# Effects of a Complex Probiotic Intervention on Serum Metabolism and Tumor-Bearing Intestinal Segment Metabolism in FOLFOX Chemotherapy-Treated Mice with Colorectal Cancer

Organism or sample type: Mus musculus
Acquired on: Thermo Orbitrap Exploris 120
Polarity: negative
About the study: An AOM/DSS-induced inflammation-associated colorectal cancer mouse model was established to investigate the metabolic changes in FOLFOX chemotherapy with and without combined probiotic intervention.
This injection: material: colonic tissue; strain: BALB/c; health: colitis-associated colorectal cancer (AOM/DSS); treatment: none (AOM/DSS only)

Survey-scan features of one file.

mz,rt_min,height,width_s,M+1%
112.003,1.54,2.2e5,33,-
581.295,1.54,1.8e5,6,-
224.961,1.55,1.8e6,5,-
302.957,1.55,1.6e6,3,-
240.935,1.55,7.6e5,5,-
197.942,1.55,6.9e5,5,-
280.975,1.55,6.1e5,4,-
213.916,1.55,3.4e5,5,-
261.043,1.55,3.1e5,4,-
304.953,1.55,3.0e5,3,-
199.939,1.55,2.8e5,5,-
548.270,1.55,2.7e5,4,-
372.213,1.55,2.5e5,6,-
257.042,1.55,2.0e5,11,-
87.045,1.57,1.3e6,13,-
261.127,1.57,1.1e6,8,14
318.931,1.57,1.1e6,3,-
233.029,1.57,1.0e6,32,-
192.033,1.57,3.7e5,8,-
320.927,1.57,2.4e5,3,-
950.645,1.57,2.2e5,5,-
95.934,1.57,2.1e5,4,-
505.254,1.57,2.1e5,7,-
167.997,1.57,1.9e5,3,-
334.085,1.58,1.1e6,4,-
503.266,1.58,9.4e5,9,32
473.144,1.58,4.1e5,5,-
489.282,1.58,3.7e5,8,-
585.326,1.58,3.6e5,9,37
952.659,1.58,2.7e5,4,45
599.303,1.58,2.1e5,9,-
114.936,1.58,1.7e5,18,-
223.075,1.59,2.3e6,5,7
131.034,1.59,1.7e6,17,6
178.050,1.59,1.3e6,4,-
470.274,1.59,1.2e6,9,31
283.190,1.59,1.0e6,9,18
188.092,1.59,8.5e5,5,-
182.075,1.59,7.6e5,5,-
506.310,1.59,6.9e5,8,37
375.108,1.59,6.6e5,5,-
241.039,1.59,4.6e5,4,-
83.025,1.59,4.6e5,31,-
591.368,1.59,3.6e5,4,-
357.097,1.59,3.5e5,5,-
219.058,1.59,3.2e5,5,-
265.084,1.59,3.0e5,5,-
184.097,1.59,2.3e5,9,-
257.014,1.59,2.2e5,3,-
139.092,1.59,2.0e5,3,-
511.322,1.59,1.9e5,7,-
227.007,1.59,1.8e5,4,-
243.037,1.59,1.7e5,3,-
146.965,1.60,1.7e6,22,-
180.033,1.60,8.3e5,4,-
290.051,1.60,7.9e5,27,-
114.019,1.60,5.3e5,35,-
374.124,1.60,3.5e5,4,-
268.059,1.60,2.9e5,5,-
458.347,1.60,2.8e5,6,-
202.054,1.60,2.2e5,7,-
261.090,1.60,2.1e5,5,-
324.022,1.60,2.1e5,5,-
215.032,1.60,2.0e5,9,-
492.256,1.60,1.8e5,7,-
524.317,1.60,1.7e5,7,-
117.019,1.61,1.7e6,36,-
285.206,1.61,1.4e6,9,17
176.038,1.61,9.8e5,5,-
403.083,1.61,9.0e5,3,15
871.688,1.61,8.5e5,7,47
845.628,1.61,6.3e5,8,63
874.661,1.61,5.9e5,7,46
847.642,1.61,5.9e5,10,67
276.071,1.61,4.2e5,21,-
406.196,1.61,4.0e5,5,29
158.060,1.61,2.6e5,32,-
294.049,1.61,1.8e5,9,-
219.038,1.61,1.7e5,9,-
869.673,1.62,9.1e5,7,57
872.647,1.62,5.6e5,6,51
241.001,1.62,3.4e5,5,-
442.173,1.62,3.2e5,6,-
446.181,1.62,2.3e5,3,-
155.983,1.62,1.9e5,19,-
172.097,1.63,2.3e6,5,10
180.027,1.63,4.4e5,15,-
469.192,1.63,4.0e5,5,-
369.088,1.63,3.5e5,5,-
273.006,1.63,2.8e5,5,-
324.122,1.63,2.7e5,3,-
818.592,1.63,2.4e5,19,55
199.037,1.64,1.4e6,5,-
396.107,1.64,1.1e6,5,14
227.128,1.64,6.3e5,9,-
764.598,1.64,4.7e5,5,-
240.035,1.64,4.4e5,21,-
201.033,1.64,4.4e5,5,-
163.061,1.64,3.5e5,7,-
295.061,1.64,2.8e5,20,-
